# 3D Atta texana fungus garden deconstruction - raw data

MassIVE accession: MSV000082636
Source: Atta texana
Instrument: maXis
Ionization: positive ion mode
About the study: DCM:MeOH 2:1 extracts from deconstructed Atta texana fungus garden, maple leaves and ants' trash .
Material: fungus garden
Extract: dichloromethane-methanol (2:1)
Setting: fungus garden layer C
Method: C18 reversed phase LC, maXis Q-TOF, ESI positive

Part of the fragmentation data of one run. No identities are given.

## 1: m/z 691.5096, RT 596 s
mzs: [159.1157, 169.0458, 169.0951, 177.1305, 177.1661, 243.1979, 421.3499, 465.2530, 467.2582, 468.2641, 577.3735, 578.3608, 579.3832, 580.3914, 673.5403, 689.4927, 689.5930, 691.5109]
intensities: [29, 32, 21, 19, 19, 23, 19, 26, 59, 22, 64, 31, 155, 48, 41, 223, 31, 999]

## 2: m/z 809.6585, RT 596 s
mzs: [169.0453, 184.0715, 244.1335, 246.1486, 264.1210, 274.1402, 290.1371, 291.1471, 292.1501, 293.1617, 294.1307, 316.1172, 318.1323, 334.1250, 336.1427, 337.1464, 392.2028, 809.6503]
intensities: [44, 52, 153, 240, 42, 151, 442, 81, 65, 43, 55, 42, 182, 74, 999, 137, 225, 47]

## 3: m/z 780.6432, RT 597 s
mzs: [246.1507, 279.1341, 280.1325, 290.1366, 297.1448, 336.1453, 391.2592, 392.2598, 393.2593, 409.2691, 410.2679, 493.4017, 521.3932, 522.3989, 623.4589, 651.5302, 735.5876, 736.5909]
intensities: [71, 216, 62, 63, 87, 144, 999, 270, 84, 377, 63, 61, 646, 250, 57, 103, 253, 152]

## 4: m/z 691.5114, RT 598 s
mzs: [119.0828, 137.1346, 270.1340, 319.2240, 439.3492, 465.2541, 467.2588, 559.5013, 577.3761, 578.3842, 579.3893, 580.3882, 633.4244, 649.4946, 673.5519, 674.5620, 689.4987, 691.5139]
intensities: [59, 42, 37, 36, 38, 114, 47, 39, 205, 61, 304, 50, 42, 46, 132, 120, 510, 999]

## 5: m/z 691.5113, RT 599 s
mzs: [121.1047, 183.1055, 223.0649, 249.1441, 465.2505, 466.2495, 467.2618, 577.3685, 578.3714, 579.3888, 580.3805, 673.5516, 674.5587, 675.5746, 688.5734, 689.4950, 691.5129]
intensities: [43, 42, 41, 44, 186, 89, 66, 365, 105, 170, 43, 544, 150, 53, 56, 999, 901]

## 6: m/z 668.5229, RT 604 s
mzs: [163.1116, 164.1158, 189.1661, 313.1777, 339.1578, 340.1631, 375.1782, 539.3671, 540.3780, 577.4722, 579.4748, 580.4735, 605.4562, 606.4589, 607.4550, 623.4722, 624.4744]
intensities: [383, 80, 86, 181, 151, 75, 40, 181, 41, 85, 119, 45, 999, 487, 80, 290, 133]

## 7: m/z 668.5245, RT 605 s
mzs: [145.0990, 163.1115, 164.1141, 311.1641, 313.1802, 339.1601, 357.1700, 375.1815, 539.3732, 540.3716, 577.4673, 579.4767, 580.4818, 605.4547, 606.4588, 607.4600, 623.4665, 624.4670]
intensities: [44, 369, 53, 47, 162, 153, 44, 55, 139, 64, 82, 73, 48, 999, 446, 78, 333, 127]

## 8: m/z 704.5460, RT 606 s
mzs: [190.1224, 245.1176, 263.1251, 276.1584, 281.1422, 286.1442, 287.1453, 304.1529, 322.1639, 323.1686, 350.1595, 434.2889, 435.2894, 462.2838, 463.2865, 546.4166, 592.4225, 704.5429]
intensities: [381, 235, 129, 218, 103, 915, 125, 405, 999, 158, 410, 434, 135, 301, 108, 134, 90, 248]

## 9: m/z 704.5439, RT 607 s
mzs: [190.1224, 191.1252, 245.1182, 276.1554, 286.1427, 287.1486, 304.1532, 305.1560, 322.1645, 323.1667, 332.1514, 350.1620, 351.1548, 434.2873, 435.2911, 462.2845, 463.2833, 704.5439]
intensities: [267, 77, 251, 141, 543, 125, 615, 97, 999, 186, 79, 408, 120, 435, 106, 429, 189, 199]

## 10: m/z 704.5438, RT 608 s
mzs: [188.1047, 190.1226, 245.1168, 263.1252, 276.1597, 286.1444, 287.1448, 304.1530, 305.1540, 322.1631, 323.1676, 350.1594, 416.2762, 434.2887, 435.2957, 462.2870, 463.2860, 704.5385]
intensities: [150, 505, 375, 110, 140, 999, 224, 797, 125, 872, 234, 809, 121, 421, 152, 451, 150, 192]

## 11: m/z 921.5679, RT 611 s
mzs: [591.2642, 593.2755, 594.2772, 609.2712, 621.2292, 622.2352, 635.2852, 673.3008, 674.3060, 679.3099, 680.3120, 691.3094, 692.3130, 693.3163, 903.5579, 904.5573, 919.5566, 921.5661]
intensities: [201, 512, 205, 192, 468, 215, 194, 309, 166, 230, 184, 999, 573, 188, 592, 293, 325, 735]

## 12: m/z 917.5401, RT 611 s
mzs: [561.2126, 591.2532, 593.2797, 609.2689, 621.2334, 622.2300, 623.2376, 635.2836, 639.2427, 640.2499, 673.3011, 674.3096, 679.3142, 691.3137, 692.3145, 901.5457, 902.5490, 903.5574]
intensities: [172, 143, 222, 148, 919, 342, 128, 200, 270, 178, 356, 153, 130, 999, 479, 264, 133, 341]

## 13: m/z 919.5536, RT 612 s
mzs: [591.2599, 592.2664, 593.2708, 594.2672, 608.2637, 621.2346, 622.2463, 623.2548, 635.2792, 673.3001, 679.3141, 691.3080, 692.3173, 901.5459, 902.5489, 903.5616, 904.5533, 919.5560]
intensities: [222, 133, 437, 119, 179, 439, 189, 121, 232, 358, 160, 999, 389, 300, 183, 176, 135, 464]

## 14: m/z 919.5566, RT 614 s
mzs: [519.2377, 535.2259, 538.2606, 591.2584, 593.2765, 594.2782, 635.2893, 636.2930, 673.2996, 679.3113, 691.3100, 692.3140, 693.3283, 901.5323, 903.5718, 904.5777, 917.5340, 919.5566]
intensities: [194, 187, 195, 313, 666, 218, 358, 239, 289, 245, 999, 326, 217, 241, 277, 190, 265, 839]

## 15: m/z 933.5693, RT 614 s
mzs: [444.1896, 549.2135, 550.2164, 563.2275, 564.2274, 579.2526, 591.2205, 605.2262, 622.2433, 623.2480, 624.2579, 625.2586, 635.2883, 636.2968, 641.2542, 655.2792, 656.2784, 657.2848]
intensities: [417, 95, 108, 313, 193, 88, 305, 121, 153, 942, 250, 163, 382, 169, 93, 999, 451, 171]

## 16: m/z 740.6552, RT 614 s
mzs: [147.1187, 175.1521, 189.1627, 201.1718, 203.1837, 299.0659, 352.2474, 365.2833, 408.3132, 409.3143, 421.3451, 422.3504, 423.3468, 426.3162, 439.3591, 440.3607, 482.3781, 737.5706]
intensities: [48, 76, 78, 60, 66, 50, 142, 71, 175, 80, 999, 314, 90, 57, 289, 86, 92, 67]

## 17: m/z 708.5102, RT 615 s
mzs: [439.2022, 440.2093, 495.2665, 496.2689, 497.2731, 551.3282, 552.3306, 553.3332, 607.3899, 608.3928, 609.3970, 663.4537, 664.4550, 665.4602]
intensities: [232, 56, 964, 316, 59, 999, 330, 66, 839, 324, 67, 460, 217, 50]

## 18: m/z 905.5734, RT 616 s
mzs: [355.0737, 519.3413, 533.2475, 547.2433, 575.2520, 591.2434, 593.2665, 607.2448, 609.2339, 610.2759, 626.2343, 627.2446, 628.2490, 735.5806, 736.5925, 846.5583, 903.5597, 905.5800]
intensities: [96, 123, 90, 86, 108, 88, 255, 131, 202, 97, 92, 370, 279, 108, 96, 101, 268, 999]

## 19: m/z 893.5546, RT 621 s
mzs: [539.2411, 540.2449, 541.2521, 583.2297, 594.2741, 595.2719, 615.2573, 616.2610, 617.2684, 890.5608, 891.5570, 893.5502]
intensities: [999, 347, 96, 80, 60, 64, 240, 97, 45, 101, 56, 206]

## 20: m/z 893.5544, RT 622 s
mzs: [539.2400, 540.2410, 541.2477, 615.2587, 616.2587, 890.5457, 893.5536]
intensities: [999, 264, 62, 259, 122, 56, 292]

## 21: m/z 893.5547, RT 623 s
mzs: [539.2424, 540.2457, 611.2733, 615.2561, 616.2552, 889.5681, 893.5585]
intensities: [999, 433, 52, 269, 66, 75, 250]

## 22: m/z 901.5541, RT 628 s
mzs: [519.2296, 563.2294, 564.2299, 565.2276, 591.2581, 592.2665, 593.2349, 594.2435, 607.2550, 608.2615, 622.2402, 623.2492, 624.2557, 625.2576, 626.2818, 661.3047, 887.5572, 901.5607]
intensities: [61, 927, 329, 111, 270, 66, 98, 71, 360, 177, 295, 999, 577, 289, 92, 62, 77, 452]

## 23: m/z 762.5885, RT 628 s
mzs: [102.1312, 184.0654, 262.1390, 316.1998, 335.2159, 336.2155, 337.2366, 437.3418, 448.3437, 494.3546, 521.3254, 538.3428, 604.4706, 605.4534, 606.4813, 650.4710, 760.5903, 762.5869]
intensities: [85, 76, 101, 86, 85, 131, 77, 145, 223, 193, 81, 97, 104, 81, 192, 213, 108, 999]

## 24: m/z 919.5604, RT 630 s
mzs: [477.2667, 491.2426, 535.2383, 536.2397, 537.2582, 565.2415, 578.2880, 579.2634, 580.2627, 591.2566, 607.2546, 622.2755, 639.2784, 640.2720, 885.5573, 902.5562, 917.5624, 919.5622]
intensities: [252, 260, 240, 306, 329, 368, 714, 669, 367, 365, 275, 253, 747, 434, 232, 310, 926, 999]

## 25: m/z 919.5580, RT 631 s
mzs: [477.2597, 506.2631, 563.2660, 565.2413, 578.2908, 579.2639, 579.2934, 591.2629, 607.2579, 622.2826, 623.2715, 639.2889, 640.2820, 641.2958, 901.5439, 902.5490, 917.5833, 919.5580]
intensities: [210, 229, 307, 194, 713, 398, 312, 281, 278, 283, 175, 386, 215, 300, 275, 283, 343, 999]

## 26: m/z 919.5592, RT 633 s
mzs: [477.2673, 503.2445, 504.2566, 536.2476, 552.2806, 563.2655, 578.2941, 579.2637, 580.2573, 607.2533, 608.2632, 639.2829, 640.2869, 641.2929, 885.5500, 901.5458, 917.5803, 919.5617]
intensities: [368, 369, 337, 481, 347, 538, 633, 828, 346, 486, 399, 899, 574, 317, 423, 366, 703, 999]

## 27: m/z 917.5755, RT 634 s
mzs: [503.2392, 506.2672, 536.2272, 552.2673, 565.2425, 566.2502, 579.2614, 580.2661, 604.2739, 607.2558, 608.2526, 622.2759, 639.2802, 640.2885, 799.5496, 885.5490, 886.5663, 917.5632]
intensities: [311, 159, 155, 252, 329, 247, 776, 363, 195, 564, 261, 396, 999, 455, 168, 588, 191, 563]

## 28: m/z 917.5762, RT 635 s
mzs: [503.2417, 521.2523, 536.2440, 552.2662, 553.2847, 565.2607, 579.2603, 580.2696, 607.2483, 608.2630, 622.2783, 639.2814, 640.2829, 800.5648, 885.5425, 886.5492, 902.5453, 917.5759]
intensities: [265, 164, 137, 266, 170, 206, 714, 396, 466, 291, 218, 999, 418, 175, 447, 230, 139, 727]

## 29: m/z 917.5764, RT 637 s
mzs: [477.2658, 503.2438, 521.2556, 552.2711, 565.2394, 579.2634, 580.2642, 591.2644, 592.2687, 606.2396, 607.2524, 608.2536, 639.2787, 640.2848, 799.5484, 885.5467, 886.5522, 917.5774]
intensities: [132, 218, 194, 149, 121, 637, 430, 180, 134, 136, 632, 154, 999, 306, 247, 453, 301, 663]

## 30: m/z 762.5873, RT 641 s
mzs: [179.1075, 196.0713, 260.1289, 306.1338, 307.1399, 334.1296, 352.1584, 363.1963, 411.3740, 436.2648, 438.2688, 494.3420, 538.3364, 604.4811, 606.4664, 650.4594, 651.4647, 762.5856]
intensities: [60, 55, 67, 116, 67, 96, 62, 51, 51, 88, 76, 123, 283, 86, 97, 462, 155, 999]

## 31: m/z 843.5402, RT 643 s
mzs: [150.1018, 305.2921, 444.3503, 492.2196, 503.2025, 503.2458, 504.2431, 521.2634, 522.2598, 565.2431, 566.2469, 567.2436, 841.6503, 843.5396]
intensities: [49, 47, 41, 71, 55, 533, 212, 77, 74, 999, 479, 144, 52, 161]

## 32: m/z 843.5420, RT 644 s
mzs: [491.2074, 503.2405, 504.2425, 521.2463, 564.2310, 565.2413, 566.2452, 567.2477, 843.5458]
intensities: [69, 627, 161, 162, 80, 999, 271, 114, 48]

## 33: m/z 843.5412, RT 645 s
mzs: [491.2040, 503.2450, 504.2466, 521.2501, 565.2459, 566.2441, 567.2559, 843.5452]
intensities: [46, 443, 117, 174, 999, 312, 92, 88]

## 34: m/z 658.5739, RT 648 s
mzs: [119.0835, 121.1026, 177.1618, 189.1646, 191.1785, 201.1679, 205.1540, 213.1618, 217.1577, 217.1924, 227.1793, 255.2128, 267.2101, 269.2332, 285.2206, 405.3513, 406.3534, 423.3611]
intensities: [77, 75, 78, 82, 403, 107, 87, 136, 164, 76, 88, 114, 140, 162, 84, 999, 213, 419]

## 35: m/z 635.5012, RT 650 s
mzs: [617.4902, 618.4901, 619.4971, 635.4980]
intensities: [999, 318, 58, 221]

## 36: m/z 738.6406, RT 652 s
mzs: [122.0915, 163.1406, 177.1620, 221.0444, 221.2178, 271.2281, 299.0648, 306.2327, 360.3790, 423.3599, 424.3666, 481.3303, 481.3672, 736.5239]
intensities: [49, 41, 42, 67, 50, 105, 42, 42, 46, 999, 298, 41, 43, 43]

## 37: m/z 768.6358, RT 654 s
mzs: [149.0580, 151.0248, 177.0519, 177.1114, 179.0631, 181.1189, 195.0651, 221.0428, 239.0532, 240.0572, 241.0733, 257.0659, 258.0710, 260.0852, 320.2315, 369.1861, 399.3374, 578.5164]
intensities: [133, 57, 133, 55, 63, 58, 81, 299, 999, 151, 62, 574, 55, 69, 54, 78, 55, 55]

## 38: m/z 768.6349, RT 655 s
mzs: [149.0602, 177.0551, 178.0624, 189.1552, 195.0027, 201.1680, 211.0616, 221.0465, 239.0550, 240.0560, 247.1620, 251.1608, 257.0655, 258.0669, 284.1595, 406.3565, 455.3411, 766.6698]
intensities: [212, 127, 52, 46, 59, 51, 98, 230, 999, 148, 52, 46, 513, 59, 58, 53, 52, 87]

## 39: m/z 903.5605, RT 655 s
mzs: [492.2499, 519.2486, 520.2446, 521.2561, 531.2359, 532.2417, 575.2616, 591.2624, 592.2670, 593.2809, 606.2809, 607.2550, 607.2911, 625.2800, 883.5305, 885.5496, 901.5493, 903.5685]
intensities: [81, 112, 156, 144, 175, 126, 94, 999, 193, 163, 290, 74, 119, 95, 82, 72, 226, 514]

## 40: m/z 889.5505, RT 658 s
mzs: [515.2149, 533.2091, 533.2363, 534.2093, 551.2182, 561.2175, 575.2620, 592.2738, 593.2380, 594.2364, 595.2379, 610.2447, 611.2465, 612.2546, 871.5511, 886.5493, 887.5618, 889.5562]
intensities: [72, 158, 163, 92, 75, 165, 120, 71, 999, 260, 84, 122, 588, 160, 83, 103, 501, 137]

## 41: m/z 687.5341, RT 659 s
mzs: [121.1037, 127.0756, 191.1111, 231.1557, 279.1609, 378.2762, 423.3560, 459.3256, 460.3222, 461.3301, 462.3171, 477.3317, 500.3552, 685.2685, 687.5331]
intensities: [65, 50, 50, 43, 75, 43, 65, 999, 197, 45, 49, 92, 63, 49, 910]

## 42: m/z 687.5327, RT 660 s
mzs: [459.3242, 460.3306, 461.3194, 477.3334, 685.4352, 687.5294]
intensities: [990, 390, 88, 79, 67, 999]

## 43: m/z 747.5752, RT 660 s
mzs: [149.0948, 171.1169, 187.1474, 205.1996, 215.1784, 223.1267, 241.0709, 249.1503, 262.2169, 304.1923, 405.4046, 523.3293, 537.4464, 633.4313, 635.4482, 636.4611, 745.5620, 747.5739]
intensities: [48, 38, 36, 37, 41, 47, 118, 40, 36, 50, 36, 49, 39, 76, 181, 154, 173, 999]

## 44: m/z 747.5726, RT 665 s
mzs: [109.0987, 207.0971, 308.2185, 337.2174, 381.3172, 409.1874, 445.3646, 493.3202, 509.3330, 521.3297, 523.3230, 529.4179, 633.4188, 635.4458, 636.4551, 637.4680, 745.5571, 747.5768]
intensities: [78, 49, 60, 59, 49, 86, 52, 76, 70, 53, 87, 56, 53, 356, 70, 50, 424, 999]

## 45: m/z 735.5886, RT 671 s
mzs: [111.0824, 117.9609, 143.0872, 191.1859, 214.1694, 288.1508, 293.2187, 295.2229, 303.1655, 323.2189, 443.3351, 461.3454, 495.3827, 699.5778, 700.5725, 717.5805, 718.5811, 733.6307]
intensities: [69, 88, 103, 73, 77, 73, 192, 285, 75, 68, 87, 187, 71, 103, 74, 999, 183, 97]

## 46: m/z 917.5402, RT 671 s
mzs: [267.1543, 300.0788, 333.2009, 566.2109, 581.2465, 603.2272, 606.2507, 607.2579, 608.2448, 621.2384, 622.2540, 623.2287, 639.2448, 640.2471, 641.2563, 885.5424, 917.5463]
intensities: [91, 46, 41, 47, 41, 55, 65, 79, 53, 375, 70, 45, 999, 434, 351, 47, 158]

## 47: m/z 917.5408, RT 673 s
mzs: [150.1374, 231.1700, 443.2430, 605.2367, 611.2604, 621.2393, 622.2392, 623.2310, 623.2681, 624.2107, 636.2945, 639.2426, 640.2443, 641.2614, 642.2485, 902.7254, 917.5323]
intensities: [42, 50, 45, 66, 47, 252, 216, 42, 54, 42, 47, 999, 371, 59, 52, 52, 130]

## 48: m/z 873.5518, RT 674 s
mzs: [503.2464, 535.2358, 536.2391, 592.2612, 593.2794, 594.2493, 595.2557, 596.2585, 598.2606, 871.5882, 873.5480]
intensities: [56, 727, 245, 85, 69, 282, 999, 170, 46, 45, 596]

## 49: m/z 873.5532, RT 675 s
mzs: [535.2320, 536.2369, 537.2396, 594.2513, 595.2543, 596.2580, 597.2527, 873.5538]
intensities: [514, 234, 47, 303, 999, 370, 85, 458]

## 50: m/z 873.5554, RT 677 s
mzs: [535.2348, 536.2388, 537.2353, 594.2472, 595.2552, 596.2579, 597.2646, 873.5565]
intensities: [670, 227, 41, 260, 999, 338, 78, 421]

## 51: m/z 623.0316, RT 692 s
mzs: [141.1265, 149.1308, 177.1653, 187.1453, 189.1606, 203.1806, 205.1889, 219.2022, 277.1722, 307.2420, 393.9703, 405.3506, 406.3631, 423.3618, 424.3649, 477.9786, 540.0026, 623.0295]
intensities: [133, 251, 125, 165, 206, 133, 178, 149, 125, 127, 221, 756, 225, 284, 170, 159, 852, 999]

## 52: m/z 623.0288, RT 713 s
mzs: [153.0919, 232.9280, 267.9400, 270.9792, 289.9418, 331.9558, 333.9443, 351.9633, 393.9729, 413.9728, 415.9736, 416.9756, 455.9930, 475.9983, 477.9870, 540.0091, 540.9979, 623.0303]
intensities: [168, 137, 135, 149, 166, 238, 250, 149, 199, 137, 299, 135, 375, 229, 207, 999, 176, 577]

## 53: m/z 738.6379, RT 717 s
mzs: [165.0951, 259.2380, 437.3419, 438.3415, 439.3415, 600.5113, 703.4824, 735.4893, 735.5947]
intensities: [43, 41, 999, 483, 130, 47, 43, 66, 41]

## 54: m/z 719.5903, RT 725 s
mzs: [117.9562, 175.1455, 286.2238, 311.2232, 445.3706, 701.5838, 702.5858, 703.5879, 716.6197, 717.5770, 717.6234, 719.5883]
intensities: [41, 49, 46, 49, 79, 999, 461, 162, 50, 42, 65, 415]

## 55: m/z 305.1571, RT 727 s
mzs: [193.0841, 222.0930, 244.1050, 271.9228, 303.1248, 305.1553]
intensities: [50, 51, 45, 50, 79, 999]

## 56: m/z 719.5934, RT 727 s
mzs: [251.1353, 445.3555, 701.5827, 702.5872, 703.5811, 716.5717, 719.5903]
intensities: [42, 52, 999, 441, 176, 52, 399]

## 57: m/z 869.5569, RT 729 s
mzs: [533.2578, 591.2581, 592.2599, 593.2664, 594.2844, 869.5529]
intensities: [37, 884, 307, 100, 45, 999]

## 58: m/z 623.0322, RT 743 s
mzs: [287.9473, 289.9446, 331.9551, 351.9621, 353.9539, 393.9692, 395.9699, 413.9789, 415.9738, 455.9897, 457.9841, 475.9915, 477.9890, 478.9884, 540.0052, 541.0070, 558.0164, 623.0305]
intensities: [45, 62, 114, 73, 51, 229, 55, 118, 115, 207, 86, 225, 384, 50, 999, 112, 316, 792]

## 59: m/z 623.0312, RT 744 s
mzs: [289.9453, 331.9544, 351.9586, 353.9557, 393.9691, 395.9680, 413.9781, 415.9713, 455.9870, 457.9833, 475.9944, 477.9894, 478.9891, 540.0056, 541.0111, 558.0165, 559.0226, 623.0327]
intensities: [72, 87, 114, 62, 206, 60, 146, 131, 183, 87, 230, 427, 70, 965, 122, 358, 54, 999]

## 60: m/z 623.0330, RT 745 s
mzs: [287.9474, 289.9403, 290.9288, 331.9528, 351.9582, 353.9517, 393.9684, 413.9751, 415.9696, 455.9890, 457.9858, 475.9960, 477.9894, 540.0055, 541.0101, 558.0165, 559.0170, 623.0322]
intensities: [49, 54, 62, 119, 60, 52, 183, 113, 112, 205, 62, 237, 327, 999, 114, 290, 51, 861]
